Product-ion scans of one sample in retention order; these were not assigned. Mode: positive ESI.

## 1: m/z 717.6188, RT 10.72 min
	"416.313","999"
	"352.311","863"
	"417.316","266"
	"353.315","259"
	"108.017","234"
	"398.304","91"
	"418.317","73"
	"369.341","50"
	"90.004","45"
	"715.556","39"

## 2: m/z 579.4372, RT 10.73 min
	"579.438","999"
	"323.186","823"
	"324.189","516"
	"325.199","485"
	"577.425","331"
	"577.381","328"
	"209.058","274"
	"327.218","271"
	"251.107","240"
	"282.271","213"

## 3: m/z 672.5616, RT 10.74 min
	"352.312","999"
	"416.312","374"
	"108.017","237"
	"353.314","228"
	"417.317","108"
	"334.302","64"
	"398.303","47"
	"422.298","46"
	"669.520","44"
	"90.004","40"

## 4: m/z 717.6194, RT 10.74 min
	"352.312","999"
	"416.313","990"
	"108.018","278"
	"417.315","265"
	"353.316","241"
	"418.310","80"
	"369.345","75"
	"349.190","61"
	"135.090","45"
	"398.301","43"

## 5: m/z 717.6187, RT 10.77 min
	"352.311","999"
	"416.313","737"
	"369.341","235"
	"353.318","217"
	"417.315","214"
	"108.018","209"
	"349.189","153"
	"714.569","103"
	"147.093","92"
	"370.345","80"

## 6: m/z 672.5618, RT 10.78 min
	"352.312","999"
	"416.311","386"
	"353.316","231"
	"108.017","186"
	"669.542","157"
	"670.572","122"
	"417.313","109"
	"604.531","92"
	"422.300","81"
	"90.003","72"

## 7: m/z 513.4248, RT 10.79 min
	"513.424","999"
	"256.247","101"
	"283.251","75"
	"356.379","33"
	"511.288","28"
	"284.255","25"
	"357.381","25"
	"257.247","19"
	"267.107","18"
	"193.062","17"

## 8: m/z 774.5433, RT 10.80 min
	"731.500","999"
	"774.544","759"
	"163.985","738"
	"732.507","501"
	"633.517","437"
	"184.052","424"
	"771.632","383"
	"772.636","301"
	"772.580","283"
	"307.285","220"

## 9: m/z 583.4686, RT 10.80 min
	"583.468","999"
	"327.219","273"
	"581.453","241"
	"266.269","214"
	"308.283","109"
	"282.266","79"
	"566.550","75"
	"564.530","73"
	"284.282","64"
	"300.273","61"

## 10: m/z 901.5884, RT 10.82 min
	"591.259","999"
	"592.262","424"
	"623.284","338"
	"901.587","317"
	"625.267","154"
	"869.562","143"
	"563.266","136"
	"531.234","127"
	"624.289","102"
	"622.280","98"

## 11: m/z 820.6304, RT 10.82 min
	"820.630","999"
	"818.617","17"
	"759.530","17"
	"184.053","13"
	"817.667","10"
	"760.527","9"
	"817.608","9"
	"818.678","7"
	"496.323","7"
	"390.339","5"

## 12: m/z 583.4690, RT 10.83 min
	"583.467","999"
	"566.548","787"
	"282.267","636"
	"300.277","545"
	"264.253","455"
	"581.455","438"
	"266.269","392"
	"318.290","311"
	"327.217","285"
	"284.283","284"

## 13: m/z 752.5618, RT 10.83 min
	"361.265","999"
	"392.283","350"
	"362.269","300"
	"752.556","130"
	"749.587","122"
	"307.287","114"
	"203.159","106"
	"294.302","101"
	"133.075","94"
	"611.540","91"

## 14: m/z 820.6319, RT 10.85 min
	"820.633","999"
	"759.532","35"
	"818.619","29"
	"760.535","21"
	"146.956","20"
	"184.053","20"
	"817.612","15"
	"817.672","13"
	"753.556","11"
	"383.360","8"

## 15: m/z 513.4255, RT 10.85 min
	"513.425","999"
	"256.250","119"
	"283.250","110"
	"356.378","55"
	"511.249","27"
	"284.250","26"
	"257.250","22"
	"181.059","19"
	"311.284","18"
	"123.013","17"

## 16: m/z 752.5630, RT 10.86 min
	"361.267","999"
	"362.268","290"
	"392.288","275"
	"752.553","265"
	"269.212","143"
	"119.057","130"
	"307.287","118"
	"611.536","104"
	"586.515","98"
	"203.157","96"

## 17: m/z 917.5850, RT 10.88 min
	"551.264","999"
	"917.586","624"
	"552.270","539"
	"639.282","536"
	"591.260","356"
	"640.288","187"
	"553.273","99"
	"592.256","92"
	"830.579","92"
	"831.581","91"

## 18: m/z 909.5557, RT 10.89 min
	"631.254","999"
	"909.557","806"
	"632.254","388"
	"555.235","258"
	"537.224","223"
	"581.214","152"
	"587.260","146"
	"613.244","143"
	"538.229","92"
	"556.238","76"

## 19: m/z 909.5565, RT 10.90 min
	"631.253","999"
	"909.557","779"
	"632.256","327"
	"537.225","275"
	"555.235","216"
	"613.244","212"
	"581.220","162"
	"587.260","145"
	"538.229","137"
	"556.237","102"

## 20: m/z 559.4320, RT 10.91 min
	"559.433","999"
	"557.452","145"
	"302.275","65"
	"303.181","58"
	"193.060","42"
	"305.192","41"
	"181.062","40"
	"195.079","39"
	"556.527","38"
	"137.071","37"

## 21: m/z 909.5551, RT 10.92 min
	"631.253","999"
	"909.554","826"
	"632.256","370"
	"555.236","279"
	"537.225","275"
	"613.243","212"
	"581.214","158"
	"587.263","147"
	"556.239","93"
	"538.225","81"

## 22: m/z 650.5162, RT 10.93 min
	"650.516","999"
	"586.516","391"
	"394.268","265"
	"587.520","173"
	"330.266","107"
	"395.271","67"
	"332.281","44"
	"331.276","17"
	"647.539","17"
	"588.521","15"

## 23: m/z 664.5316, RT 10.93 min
	"664.530","999"
	"408.285","313"
	"600.533","301"
	"344.283","174"
	"601.536","133"
	"409.284","69"
	"662.501","29"
	"345.285","29"
	"602.544","27"
	"661.464","24"

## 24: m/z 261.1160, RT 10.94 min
	"261.115","999"
	"228.876","97"
	"161.072","73"
	"122.032","53"

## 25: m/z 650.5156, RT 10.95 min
	"650.516","999"
	"586.516","362"
	"394.268","280"
	"587.520","176"
	"330.267","124"
	"395.272","59"
	"332.282","48"
	"588.523","28"
	"331.268","28"
	"348.279","24"

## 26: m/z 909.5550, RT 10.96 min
	"631.253","999"
	"909.553","965"
	"632.255","450"
	"537.225","281"
	"555.233","209"
	"587.261","178"
	"613.238","172"
	"581.215","158"
	"538.227","108"
	"556.237","92"

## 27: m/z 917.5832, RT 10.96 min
	"917.582","999"
	"639.280","645"
	"885.559","407"
	"579.259","326"
	"886.561","289"
	"640.285","286"
	"607.255","276"
	"580.265","172"
	"552.271","110"
	"608.257","100"

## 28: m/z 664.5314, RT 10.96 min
	"664.529","999"
	"600.532","294"
	"408.285","272"
	"279.105","147"
	"662.483","136"
	"344.280","136"
	"601.531","115"
	"661.475","91"
	"409.286","87"
	"495.265","85"

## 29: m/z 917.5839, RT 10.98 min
	"917.583","999"
	"639.282","730"
	"885.557","471"
	"579.260","395"
	"607.255","310"
	"640.285","297"
	"886.560","288"
	"580.263","209"
	"565.244","164"
	"608.258","135"

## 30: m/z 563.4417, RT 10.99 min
	"563.441","999"
	"307.192","563"
	"95.017","191"
	"308.194","85"
	"561.389","40"
	"121.072","33"
	"145.075","26"
	"560.516","25"
	"309.202","24"
	"159.092","23"

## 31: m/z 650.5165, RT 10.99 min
	"650.517","999"
	"586.517","415"
	"394.268","234"
	"587.523","130"
	"330.268","97"
	"332.283","70"
	"395.270","69"
	"588.525","58"
	"648.499","43"
	"647.533","38"

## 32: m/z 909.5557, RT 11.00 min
	"631.253","999"
	"909.553","878"
	"632.256","344"
	"591.258","248"
	"587.261","244"
	"537.226","225"
	"555.236","211"
	"613.235","199"
	"556.240","124"
	"538.229","122"

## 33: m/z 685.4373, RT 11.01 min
	"685.437","999"

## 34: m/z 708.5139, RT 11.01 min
	"607.390","999"
	"551.327","990"
	"663.455","839"
	"495.262","816"
	"608.394","462"
	"664.456","396"
	"552.331","386"
	"496.266","256"
	"439.199","152"
	"665.460","97"

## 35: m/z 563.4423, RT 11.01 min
	"563.442","999"
	"307.191","438"
	"95.017","211"
	"308.194","84"
	"561.386","35"
	"121.072","27"
	"147.092","27"
	"105.038","20"
	"159.091","20"
	"107.054","19"

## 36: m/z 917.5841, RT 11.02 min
	"917.584","999"
	"639.283","815"
	"579.259","542"
	"885.560","395"
	"640.286","304"
	"580.267","190"
	"565.241","182"
	"607.255","174"
	"886.561","172"
	"591.260","143"

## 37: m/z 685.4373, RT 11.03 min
	"685.437","999"

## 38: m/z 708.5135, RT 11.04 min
	"551.327","999"
	"607.390","916"
	"495.262","817"
	"663.454","729"
	"608.394","412"
	"552.330","366"
	"664.458","359"
	"496.266","259"
	"439.198","165"
	"609.397","89"

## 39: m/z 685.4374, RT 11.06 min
	"685.437","999"

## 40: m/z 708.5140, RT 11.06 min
	"607.390","999"
	"495.263","991"
	"551.327","987"
	"663.456","767"
	"608.396","447"
	"552.332","388"
	"664.460","306"
	"496.266","262"
	"439.200","145"
	"609.397","92"

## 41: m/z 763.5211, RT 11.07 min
	"101.040","999"
	"102.097","208"
	"761.592","204"
	"377.221","184"
	"760.603","182"
	"378.221","119"
	"158.940","105"
	"102.043","94"
	"383.357","75"
	"759.589","51"

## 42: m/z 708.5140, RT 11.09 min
	"551.328","999"
	"607.392","971"
	"495.264","898"
	"663.456","658"
	"608.395","477"
	"664.459","402"
	"496.268","325"
	"552.333","286"
	"439.203","151"
	"609.399","138"

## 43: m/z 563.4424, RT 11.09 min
	"560.520","999"
	"563.443","419"
	"561.520","222"
	"307.192","98"
	"561.394","69"
	"561.453","57"
	"309.206","36"
	"267.253","36"
	"559.515","34"
	"310.303","31"

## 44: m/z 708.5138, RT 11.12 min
	"551.326","999"
	"495.263","921"
	"607.392","874"
	"663.453","785"
	"664.457","381"
	"608.392","333"
	"552.328","256"
	"496.269","235"
	"609.395","159"
	"665.458","135"

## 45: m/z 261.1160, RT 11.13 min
	"261.116","999"
	"233.887","64"
	"133.946","50"

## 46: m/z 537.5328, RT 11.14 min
	"282.266","999"
	"283.269","196"
	"299.293","158"
	"281.282","155"
	"300.295","42"

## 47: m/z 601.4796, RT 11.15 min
	"601.479","999"
	"598.484","44"
	"599.472","39"
	"599.509","37"
	"599.310","21"
	"295.138","19"
	"349.260","18"
	"237.093","16"
	"599.408","16"
	"377.226","15"

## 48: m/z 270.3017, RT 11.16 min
	"270.302","999"
	"186.201","385"
	"226.235","110"
	"254.232","56"
	"268.247","41"
	"102.095","39"
	"105.038","27"
	"184.183","20"
	"121.074","17"
	"211.076","17"

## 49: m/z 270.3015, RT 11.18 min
	"270.301","999"
	"186.200","286"
	"226.236","107"
	"187.206","69"
	"184.189","44"
	"227.238","34"
	"254.236","27"
	"173.111","22"
	"105.038","22"
	"209.128","20"

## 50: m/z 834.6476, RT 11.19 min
	"834.647","999"
	"496.322","10"

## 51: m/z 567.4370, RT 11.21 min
	"565.459","999"
	"567.437","794"
	"564.605","457"
	"311.189","232"
	"309.205","176"
	"565.612","156"
	"507.413","150"
	"310.294","133"
	"564.458","105"
	"565.337","94"

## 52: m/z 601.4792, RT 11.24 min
	"601.479","999"
	"598.524","428"
	"599.495","274"
	"196.074","132"
	"179.121","103"
	"121.071","56"
	"359.292","53"
	"281.117","50"
	"377.303","50"
	"185.023","48"

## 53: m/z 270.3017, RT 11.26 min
	"270.301","999"
	"186.200","314"
	"226.235","100"
	"102.097","49"
	"268.250","31"
	"204.042","29"
	"97.070","29"
	"187.205","29"
	"230.122","27"
	"158.163","19"

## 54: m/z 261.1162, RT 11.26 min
	"261.117","999"
	"136.061","45"

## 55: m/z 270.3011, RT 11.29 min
	"270.302","999"
	"186.201","351"
	"226.234","141"
	"254.232","40"
	"227.239","31"
	"187.206","27"
	"268.249","25"
	"142.135","24"
	"184.188","24"
	"123.088","21"

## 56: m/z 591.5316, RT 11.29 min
	"591.532","999"
	"335.281","283"
	"588.536","216"
	"589.422","130"
	"336.289","83"
	"589.514","70"
	"588.460","49"
	"309.322","47"
	"181.066","47"
	"331.248","46"

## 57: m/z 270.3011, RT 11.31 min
	"270.301","999"
	"186.200","363"
	"226.235","80"
	"187.205","73"
	"102.098","49"
	"227.237","41"
	"268.251","31"
	"100.082","21"
	"148.059","19"
	"85.066","18"

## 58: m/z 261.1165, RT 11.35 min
	"261.115","999"
	"219.107","49"
	"161.106","46"

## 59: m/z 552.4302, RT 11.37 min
	"550.626","999"
	"205.139","255"
	"472.364","137"
	"336.236","135"
	"459.358","85"
	"121.073","64"
	"380.298","63"
	"296.320","59"
	"157.076","59"
	"473.373","53"

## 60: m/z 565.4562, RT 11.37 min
	"563.444","999"
	"565.455","631"
	"309.212","128"
	"307.189","69"
	"563.379","51"
	"133.075","43"
	"251.110","39"
	"123.015","39"
	"193.063","34"
	"119.056","34"

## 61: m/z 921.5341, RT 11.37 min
	"625.220","999"
	"643.231","396"
	"627.220","384"
	"626.222","375"
	"644.234","159"
	"645.231","130"
	"628.218","111"
	"903.521","107"
	"642.219","103"
	"552.268","96"

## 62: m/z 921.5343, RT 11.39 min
	"625.222","999"
	"627.220","475"
	"626.225","468"
	"643.227","374"
	"644.234","196"
	"645.231","194"
	"551.261","177"
	"552.269","175"
	"918.586","154"
	"904.530","113"

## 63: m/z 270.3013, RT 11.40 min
	"270.302","999"
	"186.199","495"
	"226.235","112"
	"184.182","72"
	"102.099","57"
	"268.252","56"
	"187.201","51"
	"71.050","30"
	"230.127","25"
	"181.063","23"

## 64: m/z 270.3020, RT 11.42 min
	"270.302","999"
	"186.201","321"
	"226.236","170"
	"102.097","57"
	"268.253","45"
	"187.205","43"
	"184.184","40"
	"148.062","34"
	"254.234","31"
	"227.237","29"

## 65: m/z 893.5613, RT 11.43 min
	"539.240","999"
	"540.243","434"
	"893.560","311"
	"615.255","215"
	"616.263","93"
	"541.248","67"
	"614.251","37"

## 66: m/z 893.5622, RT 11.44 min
	"539.241","999"
	"540.245","410"
	"893.562","223"
	"615.258","209"
	"616.263","88"
	"541.245","72"
	"583.230","34"
	"614.248","33"

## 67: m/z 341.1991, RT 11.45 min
	"341.200","999"
	"339.180","169"
	"209.059","100"
	"121.035","66"
	"204.036","60"
	"161.072","53"

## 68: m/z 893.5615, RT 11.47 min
	"539.241","999"
	"540.244","345"
	"893.561","263"
	"615.258","186"
	"616.262","78"
	"541.245","57"
	"614.249","41"

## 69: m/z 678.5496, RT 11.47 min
	"678.548","999"
	"422.301","368"
	"614.550","319"
	"615.554","174"
	"358.300","139"
	"331.253","119"
	"423.305","114"
	"675.593","71"
	"359.304","60"
	"676.594","44"

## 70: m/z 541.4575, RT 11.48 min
	"541.457","999"
	"539.285","43"
	"235.112","35"
	"223.076","29"
	"209.063","27"
	"237.094","25"
	"284.279","24"
	"123.015","23"
	"283.277","20"
	"499.266","19"

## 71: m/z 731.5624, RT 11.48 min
	"731.563","999"
	"349.191","991"
	"350.192","143"
	"729.604","98"
	"728.602","63"
	"383.359","45"
	"687.448","38"
	"381.345","36"
	"351.196","33"

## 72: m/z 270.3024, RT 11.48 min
	"270.302","999"
	"186.201","338"
	"226.235","75"
	"187.206","36"
	"268.250","28"
	"184.185","28"
	"254.236","20"

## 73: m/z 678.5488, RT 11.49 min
	"678.549","999"
	"422.302","355"
	"614.548","303"
	"358.299","147"
	"615.552","132"
	"423.304","110"
	"359.305","33"
	"424.301","30"
	"331.253","29"
	"616.557","29"

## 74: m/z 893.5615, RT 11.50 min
	"539.240","999"
	"540.244","350"
	"893.562","314"
	"615.259","210"
	"616.261","87"
	"541.247","65"

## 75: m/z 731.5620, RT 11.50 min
	"349.190","999"
	"731.562","994"
	"350.192","176"
	"729.606","113"
	"728.593","45"
	"383.361","38"
	"381.344","35"
	"428.366","34"

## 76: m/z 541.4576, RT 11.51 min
	"541.458","999"
	"181.063","215"
	"256.248","180"
	"539.303","121"
	"539.273","116"
	"177.067","100"
	"235.118","98"
	"351.174","84"
	"471.327","83"
	"195.079","82"

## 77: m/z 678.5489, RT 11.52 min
	"678.548","999"
	"422.301","402"
	"614.550","314"
	"358.299","164"
	"615.553","124"
	"423.304","105"
	"616.556","34"
	"359.302","32"
	"331.253","29"
	"360.311","20"

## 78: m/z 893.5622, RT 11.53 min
	"539.240","999"
	"540.243","384"
	"893.560","335"
	"615.258","245"
	"616.261","90"
	"541.246","74"

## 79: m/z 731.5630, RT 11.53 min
	"349.190","999"
	"731.563","839"
	"350.193","190"
	"383.358","62"
	"729.594","61"
	"728.591","54"
	"687.448","47"
	"381.344","43"
	"428.365","32"

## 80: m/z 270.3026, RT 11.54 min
	"270.301","999"
	"186.202","299"
	"226.237","173"
	"102.096","85"
	"184.185","53"
	"187.203","50"
	"103.100","41"
	"227.235","39"
	"230.124","33"
	"204.038","29"

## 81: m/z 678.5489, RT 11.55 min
	"678.549","999"
	"422.301","397"
	"614.547","318"
	"358.300","173"
	"615.552","137"
	"423.306","108"
	"359.306","54"
	"360.314","27"
	"331.253","26"
	"616.558","23"

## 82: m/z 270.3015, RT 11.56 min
	"270.301","999"
	"186.201","480"
	"226.237","176"
	"102.097","69"
	"268.245","48"
	"187.200","44"
	"204.042","28"
	"217.105","25"

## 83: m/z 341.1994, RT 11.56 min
	"341.199","999"
	"339.182","283"
	"265.123","74"
	"181.060","73"
	"275.075","68"
	"183.040","67"
	"191.044","62"
	"169.027","60"
	"273.126","60"
	"163.049","58"

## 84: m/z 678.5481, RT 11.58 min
	"678.548","999"
	"422.300","390"
	"614.548","296"
	"358.299","177"
	"615.551","144"
	"423.304","92"
	"359.304","38"
	"360.314","36"
	"331.251","28"
	"424.305","27"

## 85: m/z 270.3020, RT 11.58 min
	"270.301","999"
	"186.200","330"
	"226.236","130"
	"83.050","34"
	"102.097","33"
	"184.184","31"
	"69.033","24"
	"227.247","21"
	"114.094","20"
	"158.168","19"

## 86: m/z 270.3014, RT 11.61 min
	"270.301","999"
	"186.200","366"
	"226.233","155"
	"187.206","45"
	"102.097","35"
	"227.238","34"
	"97.069","18"
	"127.976","18"
	"93.037","17"
	"184.187","17"

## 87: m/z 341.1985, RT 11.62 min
	"341.198","999"
	"339.180","319"
	"209.060","169"
	"165.138","69"
	"155.120","57"
	"139.008","55"

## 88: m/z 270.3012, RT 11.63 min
	"270.301","999"
	"186.202","383"
	"226.236","194"
	"102.096","50"
	"227.240","40"
	"187.202","30"
	"204.038","29"
	"230.118","29"
	"69.032","27"
	"231.130","24"

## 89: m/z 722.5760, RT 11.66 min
	"722.576","999"
	"438.296","269"
	"658.579","225"
	"685.442","154"
	"659.575","118"
	"374.298","83"
	"439.304","82"
	"719.553","74"
	"720.556","50"
	"349.186","36"

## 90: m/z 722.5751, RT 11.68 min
	"722.576","999"
	"438.295","299"
	"658.577","217"
	"374.296","142"
	"659.579","112"
	"685.441","103"
	"719.565","58"
	"720.556","49"
	"104.076","40"
	"439.301","40"

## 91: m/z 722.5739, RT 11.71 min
	"722.573","999"
	"438.296","417"
	"658.577","281"
	"374.295","172"
	"659.576","134"
	"439.301","101"
	"685.440","101"
	"719.556","65"
	"720.548","45"
	"686.438","43"

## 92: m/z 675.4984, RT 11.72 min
	"293.123","999"
	"675.497","773"
	"294.126","166"
	"422.302","63"
	"614.554","50"
	"673.520","36"
	"358.298","31"

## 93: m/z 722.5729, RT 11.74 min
	"722.573","999"
	"438.294","319"
	"658.576","272"
	"374.296","166"
	"685.441","165"
	"439.299","112"
	"659.578","98"
	"375.299","74"
	"720.567","73"
	"719.561","72"

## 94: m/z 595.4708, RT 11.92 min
	"595.471","999"
	"593.679","290"
	"592.674","268"
	"593.496","155"
	"123.013","106"
	"197.057","96"
	"339.220","86"
	"179.086","77"
	"323.134","73"
	"592.562","72"

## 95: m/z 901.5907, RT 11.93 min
	"591.260","999"
	"623.288","596"
	"901.588","530"
	"592.264","338"
	"869.564","218"
	"624.287","195"
	"622.279","154"
	"563.263","110"
	"593.265","109"
	"531.233","91"

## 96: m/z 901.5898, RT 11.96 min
	"591.259","999"
	"623.287","673"
	"901.588","510"
	"592.265","387"
	"624.289","241"
	"622.279","197"
	"869.564","183"
	"870.568","152"
	"531.237","130"
	"563.262","128"

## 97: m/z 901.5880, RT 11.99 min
	"591.260","999"
	"623.285","576"
	"901.590","478"
	"592.263","440"
	"622.277","225"
	"563.263","219"
	"624.289","208"
	"869.562","178"
	"559.234","125"
	"531.236","113"

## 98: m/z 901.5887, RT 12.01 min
	"591.260","999"
	"623.286","497"
	"901.587","398"
	"592.263","389"
	"563.265","204"
	"624.287","198"
	"622.278","148"
	"869.560","133"
	"593.263","113"
	"531.236","108"

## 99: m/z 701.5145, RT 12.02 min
	"293.123","999"
	"701.514","819"
	"294.126","108"
	"699.538","56"
	"359.291","34"

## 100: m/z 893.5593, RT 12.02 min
	"539.240","999"
	"893.557","623"
	"615.257","428"
	"540.243","377"
	"616.260","160"
	"541.243","87"
	"617.265","86"
	"613.259","71"
	"612.254","53"
	"583.232","48"

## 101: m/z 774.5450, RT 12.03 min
	"731.501","999"
	"774.545","969"
	"163.985","581"
	"732.502","578"
	"771.628","397"
	"633.521","340"
	"772.630","335"
	"120.938","304"
	"307.285","286"
	"772.575","257"

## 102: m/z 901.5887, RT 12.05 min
	"591.259","999"
	"623.287","384"
	"901.589","379"
	"592.264","364"
	"563.266","170"
	"624.288","164"
	"869.561","155"
	"622.281","113"
	"559.230","93"
	"531.235","88"

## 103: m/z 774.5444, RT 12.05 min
	"774.545","999"
	"731.499","929"
	"163.985","759"
	"732.506","489"
	"463.216","263"
	"120.937","261"
	"633.528","225"
	"772.580","207"
	"307.287","192"
	"634.525","190"

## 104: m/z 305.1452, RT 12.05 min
	"305.145","999"
	"303.133","60"
	"249.094","58"
	"212.216","53"
	"303.297","38"
	"234.880","33"
	"173.111","32"
	"107.054","32"
	"161.111","32"
	"177.048","25"

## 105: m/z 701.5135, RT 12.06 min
	"293.123","999"
	"701.513","870"
	"294.127","165"

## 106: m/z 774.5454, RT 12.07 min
	"774.543","999"
	"731.497","917"
	"163.985","650"
	"732.502","444"
	"633.520","365"
	"634.528","269"
	"184.053","227"
	"120.936","204"
	"307.287","193"
	"463.216","188"

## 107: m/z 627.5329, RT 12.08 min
	"627.533","999"
	"625.313","60"
	"311.215","42"
	"606.619","39"
	"123.012","31"
	"253.089","31"
	"607.617","23"
	"181.061","23"
	"356.343","23"
	"295.135","21"

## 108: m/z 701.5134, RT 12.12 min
	"293.123","999"
	"701.514","926"
	"294.126","109"
	"317.164","46"
	"699.531","35"

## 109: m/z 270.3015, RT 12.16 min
	"270.301","999"
	"186.200","294"
	"226.237","220"
	"184.187","48"
	"227.239","46"
	"254.234","42"
	"268.250","42"
	"187.203","26"
	"158.167","24"
	"83.049","24"

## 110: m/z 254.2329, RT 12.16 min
	"212.219","999"
	"254.234","149"
	"213.219","137"
	"81.036","96"
	"83.051","92"
	"128.117","92"
	"142.131","85"
	"210.203","59"
	"107.056","44"
	"95.055","44"

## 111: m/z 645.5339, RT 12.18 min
	"520.506","999"
	"502.495","966"
	"264.254","749"
	"521.509","433"
	"503.499","393"
	"280.251","339"
	"500.480","270"
	"518.489","267"
	"265.257","169"
	"262.238","155"

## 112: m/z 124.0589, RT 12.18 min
	"124.059","999"
	"83.026","327"
	"107.030","132"
	"122.068","127"
	"108.031","79"
	"121.060","71"
	"109.046","54"

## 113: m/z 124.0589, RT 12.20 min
	"124.059","999"
	"83.026","317"
	"122.068","133"
	"107.030","132"
	"106.034","55"
	"121.060","44"
	"108.035","37"
	"95.029","34"
	"81.022","34"
	"65.996","23"

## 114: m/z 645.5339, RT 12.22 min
	"520.506","999"
	"502.495","978"
	"264.254","782"
	"503.498","428"
	"521.510","427"
	"280.251","366"
	"518.491","358"
	"500.480","284"
	"262.239","196"
	"265.258","147"

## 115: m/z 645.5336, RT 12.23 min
	"520.507","999"
	"502.495","997"
	"264.255","769"
	"280.251","402"
	"518.491","400"
	"521.510","394"
	"503.500","369"
	"500.479","367"
	"262.238","264"
	"265.257","155"

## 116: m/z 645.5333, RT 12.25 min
	"502.495","999"
	"520.505","976"
	"264.254","846"
	"500.479","447"
	"280.250","435"
	"518.490","412"
	"521.511","379"
	"503.499","365"
	"262.238","314"
	"265.257","186"

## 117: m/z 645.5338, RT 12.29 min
	"520.506","999"
	"502.494","953"
	"264.253","814"
	"518.491","544"
	"500.480","464"
	"280.250","391"
	"503.499","346"
	"521.508","329"
	"262.238","317"
	"501.484","213"

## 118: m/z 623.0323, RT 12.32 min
	"623.031","999"
	"540.003","831"
	"477.986","293"
	"558.014","228"
	"393.963","170"
	"475.990","162"
	"455.984","134"
	"413.971","122"
	"415.967","114"
	"331.943","101"

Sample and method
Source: Sarcophyton glaucum
Acquired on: maXis
Preparation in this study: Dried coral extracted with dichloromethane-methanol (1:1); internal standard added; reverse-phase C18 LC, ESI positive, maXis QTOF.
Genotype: clade F
Method: C18 reverse phase, ESI positive, maXis
Material: soft coral tissue, dried
Latitude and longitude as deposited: 7.27 N, 134.53 E
Extract: dichloromethane-methanol (1:1)
Data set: Sarcophyton coral samples from Palau
Accession: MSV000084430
